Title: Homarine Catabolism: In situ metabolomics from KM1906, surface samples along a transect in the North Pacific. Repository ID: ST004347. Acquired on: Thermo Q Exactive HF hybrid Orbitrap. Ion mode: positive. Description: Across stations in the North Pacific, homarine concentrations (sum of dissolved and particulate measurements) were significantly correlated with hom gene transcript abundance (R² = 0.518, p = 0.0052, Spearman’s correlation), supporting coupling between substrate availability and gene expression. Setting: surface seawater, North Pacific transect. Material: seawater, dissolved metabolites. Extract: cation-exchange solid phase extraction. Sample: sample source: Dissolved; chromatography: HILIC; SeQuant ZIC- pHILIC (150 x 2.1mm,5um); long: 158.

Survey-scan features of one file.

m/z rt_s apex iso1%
136.062 290 1.3e5 -
86.061 294 1.1e5 -
130.159 310 2.9e5 -
242.945 311 1.2e5 -
130.159 313 3.2e5 -
136.994 317 4.5e5 -
257.153 317 9.1e4 -
70.066 318 4.4e5 -
87.092 318 2.8e5 -
520.356 318 1.6e5 39
107.967 320 2.6e5 -
97.085 321 2.8e5 -
192.945 321 7.9e4 -
87.092 322 2.8e5 -
100.076 322 2.4e5 -
125.071 322 2.3e5 -
154.119 322 1.5e5 -
98.097 322 1.4e5 -
97.085 326 3.8e5 -
62.061 326 3.2e5 -
88.076 328 6.0e5 -
265.004 329 2.2e5 -
313.144 330 9.7e4 -
131.118 330 2.4e5 -
97.085 333 3.8e5 -
297.050 334 1.7e5 -
144.084 335 1.2e5 -
141.113 335 1.0e5 -
112.062 336 1.0e5 -
207.124 337 3.5e5 -
142.071 338 3.2e5 -
100.076 338 2.5e5 -
274.274 338 8.1e4 -
119.061 339 9.2e4 -
119.069 340 1.2e5 -
141.074 341 6.6e7 5
97.085 341 5.0e5 8
142.080 342 1.9e7 8
96.081 342 5.1e5 -
146.981 342 3.2e5 -
138.055 342 2.1e5 -
98.091 342 1.5e5 -
140.641 342 8.1e4 -
140.068 342 2.4e5 -
84.064 342 1.9e5 -
391.285 342 1.1e5 -
199.127 343 1.9e5 -
92.038 344 8.6e5 -
181.102 344 2.4e5 -
184.181 345 1.0e5 -
135.097 345 9.9e4 -
118.123 350 1.5e5 -
141.139 352 1.0e5 -
61.040 355 8.9e5 2
100.076 356 2.0e5 -
83.061 362 3.7e6 -
70.066 363 3.7e5 -
135.097 365 7.6e4 -
89.108 370 1.8e5 -
132.102 373 2.4e5 -
125.071 373 2.1e5 -
112.076 377 1.1e5 -
141.114 377 8.4e4 -
132.102 380 2.3e5 -
128.131 380 1.0e5 -
174.137 384 1.7e5 11
124.087 386 7.1e5 -
87.092 386 2.5e5 -
248.170 386 1.8e5 -
89.108 389 2.0e5 -
141.114 389 8.9e4 -
247.167 390 1.3e6 -
137.046 393 8.8e4 -
125.071 396 2.4e5 -
87.092 397 2.5e5 -
166.050 405 8.6e4 -
70.066 411 3.5e5 -
139.030 412 1.1e5 -
118.052 416 9.2e4 -
75.101 417 2.4e5 -
127.073 419 1.6e5 -
76.076 420 8.8e5 4
112.051 420 1.0e5 -
100.076 421 2.1e5 -
119.053 421 8.8e4 -
118.052 422 1.5e5 -
116.052 423 1.5e5 -
269.057 424 7.9e4 -
87.092 425 2.7e5 -
139.030 425 1.8e5 -
84.064 425 1.7e5 -
62.061 426 5.6e5 -
112.062 426 2.4e5 -
117.049 427 6.2e6 2
287.008 427 2.2e5 -
245.981 427 1.8e5 -
233.090 427 1.4e5 -
212.074 427 7.6e4 -
225.208 428 1.5e5 -
70.066 429 3.2e5 7
